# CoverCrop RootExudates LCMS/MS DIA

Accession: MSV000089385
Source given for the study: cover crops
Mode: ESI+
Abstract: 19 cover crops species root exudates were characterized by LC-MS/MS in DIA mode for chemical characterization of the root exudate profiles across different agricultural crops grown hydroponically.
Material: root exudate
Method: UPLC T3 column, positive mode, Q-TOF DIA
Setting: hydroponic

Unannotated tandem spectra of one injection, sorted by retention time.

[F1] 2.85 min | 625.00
115.0547;32%
117.0635;14%
127.0538;14%
128.0537;16%
143.0731;29%
144.0810;92%
145.0851;14%
148.0401;14%
175.1191;30%
177.0552;28%
200.0710;22%
215.0529;15%
219.0661;17%
246.0777;16%
251.0921;26%
261.1316;100%
265.0711;14%
273.0951;32%
305.1257;30%
381.2128;43%
395.1930;34%
521.2613;32%

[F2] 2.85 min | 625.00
84.0813;19%
108.0447;18%
115.0547;39%
123.0811;20%
127.0545;18%
143.0735;32%
144.0809;100%
160.0396;18%
175.1187;40%
177.0553;36%
200.0712;30%
219.0663;27%
246.0775;20%
251.0916;30%
261.1313;63%
265.0714;32%
273.0950;39%
305.1254;37%
381.2126;45%
395.1926;66%
521.2606;70%
522.2631;19%

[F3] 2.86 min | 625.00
108.0449;21%
114.1003;20%
115.0542;27%
123.0811;19%
143.0733;19%
144.0809;59%
175.1192;34%
177.0555;26%
200.0711;26%
219.0657;31%
251.0922;17%
261.1315;25%
265.0715;43%
273.0953;29%
287.0559;17%
305.1249;33%
306.1684;17%
307.1743;17%
381.2132;24%
395.1929;100%
396.1962;20%
521.2609;67%

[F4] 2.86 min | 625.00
108.0450;20%
114.1006;17%
115.0547;17%
123.0811;18%
144.0810;26%
149.0242;11%
175.0400;12%
175.1190;25%
177.0553;16%
200.0711;18%
207.0665;12%
219.0658;27%
246.0779;14%
265.0717;41%
273.0955;17%
287.0555;12%
305.1252;23%
306.1685;16%
307.1756;15%
395.1932;100%
396.1959;20%
521.2610;34%

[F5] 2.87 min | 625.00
108.0447;20%
114.1019;15%
115.0541;14%
120.0807;12%
123.0811;21%
144.0804;15%
175.1187;27%
177.0554;13%
200.0712;20%
201.0505;12%
219.0659;27%
246.0773;14%
265.0718;45%
273.0951;18%
287.0552;12%
305.1251;27%
306.1691;18%
307.1750;15%
395.1928;100%
396.1961;21%
521.2607;23%
598.2756;15%

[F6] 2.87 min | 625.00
96.0450;15%
108.0452;21%
114.1007;17%
115.0547;22%
120.0808;20%
123.0807;24%
144.0448;14%
175.1192;40%
177.0556;15%
200.0709;29%
207.0664;14%
219.0660;25%
246.0785;22%
265.0724;45%
273.0951;26%
305.1255;40%
306.1683;16%
307.1751;15%
395.1927;100%
396.1965;21%
521.2617;17%
598.2766;32%

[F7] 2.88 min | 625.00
96.0453;28%
114.0959;28%
115.0545;32%
120.0807;30%
123.0810;29%
138.0555;22%
144.0450;27%
148.0401;25%
175.1191;71%
200.0708;52%
204.9812;22%
207.0659;24%
219.0661;27%
246.0781;38%
265.0728;40%
273.0949;43%
281.1475;22%
305.1256;72%
393.2471;22%
395.1927;100%
436.2242;22%
598.2767;66%

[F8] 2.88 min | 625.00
96.0447;33%
114.0956;35%
115.0544;42%
120.0814;39%
144.0448;39%
148.0405;32%
149.0239;31%
175.1190;87%
195.0658;43%
200.0711;68%
204.9811;38%
207.0666;35%
246.0777;46%
273.0957;53%
281.1486;38%
305.1251;95%
393.2474;32%
395.1938;60%
436.2245;33%
582.2556;41%
598.2769;100%
599.2795;32%

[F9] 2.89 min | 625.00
96.0447;23%
114.0941;23%
115.0543;32%
120.0813;22%
144.0449;30%
149.0237;22%
158.0944;23%
175.1190;59%
195.0662;46%
200.0712;47%
204.9812;37%
207.0661;22%
246.0774;31%
273.0955;36%
281.1479;31%
305.1256;67%
393.2473;23%
436.2244;34%
523.1819;24%
582.2560;45%
598.2769;100%
599.2801;32%

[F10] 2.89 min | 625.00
96.0449;12%
115.0544;18%
144.0450;17%
148.0402;12%
149.0237;12%
158.0951;15%
175.1192;32%
195.0660;23%
200.0713;25%
204.9817;29%
207.0662;13%
246.0779;17%
265.0848;12%
273.0949;18%
281.1479;16%
305.1256;34%
393.2473;14%
436.2242;32%
523.1818;12%
582.2551;24%
598.2766;100%
599.2806;33%

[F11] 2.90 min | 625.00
96.0448;8%
115.0541;12%
144.0449;13%
148.0397;8%
149.0235;8%
158.0949;12%
174.0551;8%
175.1190;23%
195.0658;13%
200.0708;17%
204.9813;24%
207.0656;9%
246.0768;12%
265.0851;12%
273.0950;13%
305.1245;23%
393.2474;10%
436.2232;33%
437.2264;9%
582.2535;12%
598.2757;100%
599.2797;33%

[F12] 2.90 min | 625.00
96.0448;8%
115.0546;14%
144.0446;14%
148.0408;9%
149.0237;9%
158.0948;14%
174.0556;9%
175.1189;23%
195.0659;9%
200.0711;18%
204.9812;26%
207.0657;10%
246.0776;13%
265.0857;11%
273.0946;16%
305.1252;25%
393.2475;11%
436.2234;32%
437.2269;8%
582.2546;8%
598.2759;100%
599.2798;33%

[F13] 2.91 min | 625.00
70.0653;49%
71.0496;17%
77.0392;16%
91.0547;15%
96.0448;27%
115.0547;24%
144.0451;24%
148.0408;14%
149.0239;14%
158.0958;26%
174.0566;14%
175.1194;38%
200.0715;28%
204.9819;36%
207.0661;19%
246.0778;22%
273.0957;36%
305.1259;44%
393.2487;17%
436.2245;28%
598.2784;100%
599.2818;32%

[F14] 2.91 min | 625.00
96.0445;28%
115.0545;39%
121.0887;18%
144.0447;38%
148.0405;23%
149.0236;27%
158.0955;42%
169.0778;21%
170.0603;16%
174.0552;25%
175.1189;56%
200.0714;48%
204.9811;38%
207.0657;35%
222.1495;17%
246.0775;33%
273.0950;55%
305.1249;66%
393.2468;27%
436.2232;31%
598.2765;100%
599.2791;31%

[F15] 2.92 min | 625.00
96.0447;52%
115.0543;56%
144.0450;58%
148.0404;35%
149.0240;55%
158.0954;64%
169.0768;35%
170.0609;25%
172.0401;29%
174.0555;36%
175.1189;80%
200.0707;70%
204.9811;28%
207.0659;75%
222.1495;24%
245.0937;26%
246.0773;53%
273.0952;79%
305.1252;100%
381.1773;37%
393.2465;38%
598.2764;65%

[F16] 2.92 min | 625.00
96.0446;57%
115.0544;56%
121.0890;26%
144.0449;66%
148.0409;38%
149.0240;55%
158.0950;60%
169.0772;35%
170.0616;25%
172.0396;29%
174.0555;38%
175.1193;78%
200.0710;72%
207.0658;82%
222.1497;24%
245.0924;25%
246.0771;49%
273.0953;67%
305.1253;100%
381.1776;44%
393.2466;31%
598.2765;25%

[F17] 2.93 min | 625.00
96.0446;57%
115.0545;54%
121.0894;27%
130.0294;24%
144.0450;91%
148.0398;36%
149.0240;41%
158.0949;65%
169.0773;37%
170.0606;23%
172.0399;30%
174.0556;39%
175.1192;79%
200.0708;75%
207.0659;65%
222.1494;27%
246.0774;55%
273.0950;43%
305.1253;100%
318.1567;26%
381.1777;33%
393.2478;31%

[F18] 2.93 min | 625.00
70.0654;19%
96.0448;37%
115.0545;44%
121.0893;20%
144.0448;100%
148.0399;33%
149.0241;22%
158.0953;64%
169.0772;26%
170.0605;20%
172.0402;20%
174.0551;32%
175.1193;76%
200.0712;68%
207.0659;35%
222.1497;23%
245.0928;22%
246.0773;45%
273.0950;27%
305.1254;93%
318.1569;32%
393.2471;24%

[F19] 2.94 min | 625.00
70.0653;19%
96.0450;21%
115.0545;43%
121.0883;18%
144.0446;100%
148.0398;32%
158.0951;59%
160.0396;18%
169.0773;26%
170.0609;19%
174.0552;28%
175.1190;72%
200.0709;68%
207.0658;20%
222.1493;20%
245.0926;22%
246.0771;46%
251.0928;17%
273.0946;21%
305.1252;94%
318.1566;32%
393.2464;20%

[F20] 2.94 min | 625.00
70.0653;17%
115.0544;45%
121.0883;20%
142.0658;19%
144.0450;85%
148.0399;35%
158.0950;51%
160.0399;18%
169.0771;24%
170.0616;24%
174.0554;27%
175.1191;64%
200.0713;74%
222.1494;23%
245.0934;23%
246.0776;52%
251.0922;15%
273.0950;17%
305.1248;100%
306.1283;16%
318.1566;27%
393.2472;16%

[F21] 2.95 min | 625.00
70.0654;15%
115.0546;52%
121.0889;20%
142.0653;20%
144.0451;53%
148.0399;32%
158.0950;36%
160.0398;17%
169.0766;23%
170.0610;28%
174.0555;25%
175.1190;46%
182.0607;16%
200.0711;71%
218.0818;15%
222.1497;22%
245.0930;22%
246.0775;49%
251.0918;14%
305.1252;100%
306.1292;15%
318.1569;18%

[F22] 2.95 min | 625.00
70.0654;14%
91.0546;13%
115.0546;57%
121.0889;20%
142.0654;24%
144.0450;29%
148.0399;33%
158.0949;23%
160.0398;18%
169.0764;24%
170.0610;34%
174.0556;25%
175.1188;35%
182.0607;16%
200.0710;69%
218.0822;15%
222.1491;20%
245.0927;22%
246.0774;49%
251.0924;14%
305.1254;100%
306.1287;16%

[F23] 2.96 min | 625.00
70.0656;13%
115.0545;58%
120.0810;12%
121.0886;18%
142.0653;24%
144.0450;13%
148.0397;33%
158.0944;14%
160.0394;17%
169.0764;26%
170.0613;35%
174.0555;23%
175.1187;26%
182.0609;14%
200.0711;71%
218.0822;15%
222.1496;20%
245.0925;22%
246.0773;50%
251.0917;13%
305.1251;100%
306.1277;16%

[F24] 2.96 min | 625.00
70.0656;11%
91.0549;11%
115.0545;43%
120.0809;11%
121.0888;16%
142.0658;18%
148.0400;34%
160.0401;17%
169.0769;22%
170.0609;24%
174.0555;23%
175.1191;19%
177.0551;11%
182.0611;15%
200.0713;75%
218.0816;15%
222.1493;17%
245.0932;23%
246.0776;50%
251.0929;11%
305.1252;100%
306.1281;16%

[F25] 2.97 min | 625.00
70.0657;9%
115.0548;23%
120.0812;9%
121.0890;12%
130.0295;10%
142.0657;9%
148.0402;33%
160.0396;17%
169.0766;15%
170.0613;13%
174.0555;23%
175.1194;12%
177.0555;11%
182.0607;16%
200.0714;75%
201.0745;10%
218.0817;16%
222.1494;11%
245.0932;22%
246.0775;50%
305.1249;100%
306.1284;16%

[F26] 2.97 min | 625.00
70.0653;8%
71.0494;8%
115.0544;10%
120.0810;6%
121.0882;7%
130.0296;10%
148.0398;34%
160.0398;17%
169.0770;10%
174.0554;23%
175.1195;7%
177.0551;10%
182.0604;16%
200.0712;78%
201.0735;10%
218.0818;16%
222.1495;7%
245.0930;22%
246.0772;51%
247.0806;8%
305.1251;100%
306.1279;16%

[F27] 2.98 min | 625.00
70.0653;7%
71.0494;8%
115.0545;6%
121.0885;7%
130.0294;10%
148.0397;35%
160.0396;17%
169.0765;7%
174.0553;23%
175.1190;6%
177.0551;7%
182.0605;16%
200.0709;76%
201.0735;11%
218.0816;16%
222.1494;7%
245.0927;23%
246.0771;53%
247.0807;8%
263.1031;6%
305.1252;100%
306.1283;17%

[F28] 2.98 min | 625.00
70.0657;8%
71.0495;9%
121.0885;10%
130.0296;10%
148.0399;35%
160.0397;16%
169.0770;8%
174.0554;23%
175.1192;6%
177.0556;6%
182.0604;16%
200.0711;75%
201.0741;11%
218.0818;16%
222.1495;10%
245.0928;23%
246.0775;53%
247.0810;8%
251.0921;4%
263.1033;6%
305.1252;100%
306.1285;17%

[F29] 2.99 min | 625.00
70.0654;8%
71.0493;8%
121.0887;17%
130.0295;9%
134.0964;7%
148.0396;33%
160.0396;16%
169.0766;10%
174.0554;22%
175.1192;9%
177.0548;6%
182.0605;15%
200.0710;73%
201.0739;10%
218.0820;15%
222.1496;19%
245.0928;23%
246.0773;49%
247.0808;7%
263.1036;6%
305.1252;100%
306.1282;17%

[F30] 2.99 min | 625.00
70.0655;10%
121.0888;30%
130.0294;9%
134.0968;13%
138.0553;8%
148.0399;29%
148.1117;11%
160.0397;15%
169.0770;16%
174.0555;20%
175.1193;16%
182.0608;14%
200.0713;66%
201.0742;8%
218.0820;15%
222.1495;36%
245.0930;21%
246.0774;48%
251.0925;9%
281.1477;8%
305.1253;100%
306.1286;15%
